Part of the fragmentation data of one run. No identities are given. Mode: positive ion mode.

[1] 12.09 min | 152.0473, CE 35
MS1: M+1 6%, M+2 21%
Main peaks (> 25 %): [152.0475]
Other peaks (≤ 25 %): [58.0660, 59.0738, 61.9995, 79.0629, 110.0606, 129.0204, 134.0608, 142.1008]

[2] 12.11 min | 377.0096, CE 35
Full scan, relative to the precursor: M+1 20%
Main peaks (> 25 %): [214.8997]
Other peaks (≤ 25 %): [67.0859, 69.9413, 108.8840, 175.0390, 214.9122, 243.0762, 266.0152, 283.9701, 289.0304, 341.7289, 342.8026]

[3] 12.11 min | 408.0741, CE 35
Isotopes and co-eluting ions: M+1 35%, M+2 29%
Main peaks (> 25 %): [126.0376, 260.0284, 270.9286, 282.0052, 288.9389, 296.9075, 314.9192, 385.0577]
Other peaks (≤ 25 %): [206.2427, 263.9937, 266.9585, 300.0155, 347.9270, 403.0669]

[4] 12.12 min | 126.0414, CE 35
Main peaks (> 25 %): [84.9277, 85.0517, 101.0258, 102.0225, 102.9382, 103.0257, 108.0119, 119.0361, 120.0328, 121.0156, 121.0364]
Other peaks (≤ 25 %): [69.9484, 101.9439]

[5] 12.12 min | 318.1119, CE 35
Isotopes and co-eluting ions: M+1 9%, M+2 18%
Main peaks (> 25 %): [248.0439, 290.0908, 295.0962, 313.1067]
Other peaks (≤ 25 %): [219.0174, 230.0336, 254.0337, 268.0497, 270.0645, 272.0435, 272.0798, 286.0591, 288.0750, 318.1126]

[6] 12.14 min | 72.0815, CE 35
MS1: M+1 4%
Main peaks (> 25 %): [72.0816]
Other peaks (≤ 25 %): [55.0551, 56.0503, 57.0581]

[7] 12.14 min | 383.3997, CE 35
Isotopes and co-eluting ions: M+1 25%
Main peaks (> 25 %): [248.9476, 266.9582, 279.9719, 290.9233, 297.9816, 308.9356]
Other peaks (≤ 25 %): [145.0174, 160.0759, 193.1342, 266.2779, 267.9582, 276.0079, 282.9352, 289.9280]

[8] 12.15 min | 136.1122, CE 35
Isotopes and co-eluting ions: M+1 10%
Main peaks (> 25 %): [136.1122]
Other peaks (≤ 25 %): [121.0889]

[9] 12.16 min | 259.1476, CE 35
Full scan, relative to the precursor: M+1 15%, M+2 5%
Main peaks (> 25 %): [212.9764, 235.9922]
Other peaks (≤ 25 %): [66.9077, 97.0289, 106.9817, 194.9510, 194.9659, 197.1335, 209.9680, 212.9617, 213.1640, 217.1589, 230.9870, 253.9691]

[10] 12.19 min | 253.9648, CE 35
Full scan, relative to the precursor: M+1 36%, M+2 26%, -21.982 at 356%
Main peaks (> 25 %): [212.9384, 214.2463, 230.9489, 248.9472]
Other peaks (≤ 25 %): [72.9804, 86.0966, 176.0253, 189.9874, 207.9981, 214.2593, 226.0085, 231.0327, 249.0420, 253.9647]

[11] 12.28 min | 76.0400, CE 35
Main peaks (> 25 %): [58.0659, 76.0401]
Other peaks (≤ 25 %): [53.0631, 60.4169, 63.2459, 64.4543, 65.3434, 67.0895, 73.8540]

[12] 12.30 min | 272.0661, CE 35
Main peaks (> 25 %): [136.1743, 208.0242, 211.0767, 224.9443, 226.0342, 254.2476, 266.9223, 266.9595, 266.9897]

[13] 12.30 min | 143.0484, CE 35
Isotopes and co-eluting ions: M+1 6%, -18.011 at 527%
Main peaks (> 25 %): [100.1126, 120.0239, 137.9974]
Other peaks (≤ 25 %): [60.9583, 67.0143, 120.0327]

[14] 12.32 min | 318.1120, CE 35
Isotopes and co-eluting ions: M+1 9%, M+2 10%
Main peaks (> 25 %): [248.0439, 254.0334, 290.0908, 295.0964, 313.1068]
Other peaks (≤ 25 %): [201.0072, 219.0172, 230.0335, 268.0489, 270.0647, 272.0444, 272.0806, 288.0755, 318.1130]

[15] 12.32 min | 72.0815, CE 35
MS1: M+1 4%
Main peaks (> 25 %): [72.0815]
Other peaks (≤ 25 %): [55.0551, 56.0503, 57.0581]

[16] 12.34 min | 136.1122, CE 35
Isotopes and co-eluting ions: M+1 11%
Main peaks (> 25 %): [136.1122]
Other peaks (≤ 25 %): [121.0890]

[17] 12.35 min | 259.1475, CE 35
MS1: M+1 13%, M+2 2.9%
Main peaks (> 25 %): [212.9766, 214.9861, 235.9921]
Other peaks (≤ 25 %): [72.9219, 75.9937, 135.9294, 152.0867, 162.0101, 177.0228, 209.9684, 212.9613, 217.1587, 230.9865, 252.3115]

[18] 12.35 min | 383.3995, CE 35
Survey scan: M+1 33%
Main peaks (> 25 %): [53.0417, 92.9147, 193.1338, 227.0146, 248.9469, 266.9572, 267.9583, 272.9128, 282.9347, 295.9333, 308.9370, 359.9792, 377.9889]

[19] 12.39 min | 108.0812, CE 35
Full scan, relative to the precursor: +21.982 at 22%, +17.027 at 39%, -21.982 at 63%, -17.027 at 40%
Main peaks (> 25 %): [108.0812]
Other peaks (≤ 25 %): [69.0674]

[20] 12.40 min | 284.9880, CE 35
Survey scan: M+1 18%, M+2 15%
Main peaks (> 25 %): [69.9851, 70.0398, 72.9092, 72.9319, 76.0690, 76.1018, 82.9753, 99.9018, 107.1460, 137.1311, 142.9957, 173.9924, 262.0086, 280.0202]

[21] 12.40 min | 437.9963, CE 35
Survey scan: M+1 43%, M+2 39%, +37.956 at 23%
Main peaks (> 25 %): [87.0447, 103.1410, 164.9197, 227.0137, 252.0252, 269.0758, 274.9601, 277.1865]
Other peaks (≤ 25 %): [52.9634]

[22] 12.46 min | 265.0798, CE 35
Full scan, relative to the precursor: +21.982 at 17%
Main peaks (> 25 %): [242.0639]
Other peaks (≤ 25 %): [60.0815, 104.1073, 174.9855, 182.9905, 192.9895, 201.0011, 211.0006, 215.9727, 218.7448, 224.0536, 238.9511, 260.0745, 265.0800]

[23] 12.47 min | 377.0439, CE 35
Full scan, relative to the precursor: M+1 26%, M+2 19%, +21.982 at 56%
Main peaks (> 25 %): [175.0387, 243.0760, 289.0634, 307.0737, 377.0449]
Other peaks (≤ 25 %): [188.0886, 193.0495, 198.0546, 207.0119, 215.0993, 230.0271, 232.0428, 261.0863, 368.8951]

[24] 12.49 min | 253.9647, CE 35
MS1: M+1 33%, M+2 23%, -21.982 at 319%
Main peaks (> 25 %): [212.9383, 230.9488, 248.9469]
Other peaks (≤ 25 %): [61.9293, 207.9981, 226.0077, 248.0705, 253.9644]

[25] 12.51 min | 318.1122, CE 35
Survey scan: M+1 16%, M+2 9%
Main peaks (> 25 %): [248.0439, 254.0335, 290.0908, 295.0962, 313.1068]
Other peaks (≤ 25 %): [219.0173, 224.8225, 230.0334, 268.0491, 270.0645, 272.0443, 272.0798, 288.0743, 318.1118]

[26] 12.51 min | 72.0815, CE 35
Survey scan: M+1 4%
Main peaks (> 25 %): [72.0815]
Other peaks (≤ 25 %): [55.0551, 56.0503, 57.0581]

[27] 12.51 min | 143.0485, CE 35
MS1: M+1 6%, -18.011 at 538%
Main peaks (> 25 %): [60.9586, 69.9786, 72.0818, 72.8886, 72.9268, 75.9694, 100.1129, 102.0227, 120.0243, 137.9982]

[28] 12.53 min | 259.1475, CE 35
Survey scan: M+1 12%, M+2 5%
Main peaks (> 25 %): [212.9762, 230.9429, 235.9922]
Other peaks (≤ 25 %): [110.1006, 130.8521, 175.1118, 189.1275, 209.9680, 212.9322, 212.9622, 213.9761, 217.1583, 228.1312, 231.1747]

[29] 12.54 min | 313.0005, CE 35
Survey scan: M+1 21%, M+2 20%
Main peaks (> 25 %): [91.0549, 158.0153, 176.0258, 286.9068, 290.0511, 304.9169]
Other peaks (≤ 25 %): [134.9991, 149.0237, 153.0102, 271.9301, 272.0413, 289.9418, 301.9770, 308.0594]

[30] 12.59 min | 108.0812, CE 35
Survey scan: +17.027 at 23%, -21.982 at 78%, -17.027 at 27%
Main peaks (> 25 %): [108.0812]
Other peaks (≤ 25 %): [50.0525, 57.0646, 61.9994, 74.0533, 75.9891, 78.8702]

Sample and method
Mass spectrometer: Q Exactive
Sample: material: standard mix of compounds in water; method: HILIC positive mode DDA; run type: standard; chromatography: HILIC; SeQuant ZIC- pHILIC (150 x 2.1mm,5um); sample source: Standards
Project: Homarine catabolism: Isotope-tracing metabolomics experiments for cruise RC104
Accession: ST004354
